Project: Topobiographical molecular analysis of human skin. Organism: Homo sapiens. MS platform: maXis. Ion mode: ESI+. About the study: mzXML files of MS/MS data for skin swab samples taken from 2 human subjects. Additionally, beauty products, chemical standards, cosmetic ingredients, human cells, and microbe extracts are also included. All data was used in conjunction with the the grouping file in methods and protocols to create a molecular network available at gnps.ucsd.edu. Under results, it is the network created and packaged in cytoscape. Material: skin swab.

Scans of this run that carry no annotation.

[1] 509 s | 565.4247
(173.1519, 11);(540.4147, 15);(553.9263, 22);(554.4313, 12);(562.3719, 17);(562.4401, 69);(562.8651, 13);(562.9438, 100);(563.4442, 31);(565.4221, 62)

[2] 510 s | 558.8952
(115.1119, 12);(117.0903, 17);(173.1531, 19);(231.1945, 12);(550.3754, 31);(550.8809, 24);(551.3801, 14);(551.8806, 14);(553.9288, 16);(558.8922, 100)

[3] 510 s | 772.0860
(115.1104, 23);(117.0902, 14);(173.1523, 39);(175.1325, 11);(227.2003, 29);(231.1932, 34);(233.1737, 17);(269.7169, 17);(298.7385, 25);(772.0759, 100)

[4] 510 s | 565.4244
(173.1540, 20);(553.9329, 28);(554.4266, 23);(561.8668, 17);(562.3625, 17);(562.4387, 86);(562.8710, 21);(562.9425, 100);(563.4418, 51);(565.4181, 89)

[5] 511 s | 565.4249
(539.9128, 13);(540.4106, 15);(553.9299, 27);(554.4260, 26);(561.8680, 20);(562.3604, 18);(562.4408, 90);(562.9421, 100);(563.4470, 43);(565.4177, 99)

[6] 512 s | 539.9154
(115.1110, 35);(117.0897, 17);(173.1525, 100);(231.1944, 31);(233.1731, 26);(243.1747, 17);(269.7174, 33);(289.2365, 18);(298.7383, 21);(539.9106, 78)

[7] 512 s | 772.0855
(115.1110, 21);(117.0897, 17);(173.1522, 47);(231.1946, 25);(233.1727, 17);(269.7184, 13);(289.2356, 12);(327.7599, 13);(347.2784, 10);(772.0786, 100)

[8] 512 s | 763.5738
(115.1118, 28);(117.0916, 29);(173.1521, 100);(175.1302, 29);(231.1948, 69);(289.2343, 35);(290.2380, 20);(581.4205, 21);(639.4639, 19);(762.0312, 26)

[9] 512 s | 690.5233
(164.0782, 13);(165.0934, 13);(191.1376, 14);(277.1638, 13);(372.9869, 12);(582.3571, 12);(670.5432, 18);(686.5424, 24);(687.5643, 20);(690.5179, 100)

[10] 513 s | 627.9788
(157.1196, 8);(233.1710, 8);(290.7209, 7);(291.2171, 9);(313.2691, 8);(618.9572, 38);(619.4620, 18);(619.9606, 13);(621.4304, 8);(627.9731, 100)

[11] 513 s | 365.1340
(107.9669, 7);(151.0953, 9);(163.0307, 4);(165.0806, 4);(243.1020, 7);(252.8730, 4);(306.6664, 5);(365.1328, 100)

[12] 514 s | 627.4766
(117.0879, 9);(157.1212, 10);(618.9566, 19);(619.4567, 18);(619.9625, 9);(621.9352, 7);(624.5352, 32);(624.9500, 11);(625.5474, 20);(627.4703, 100)
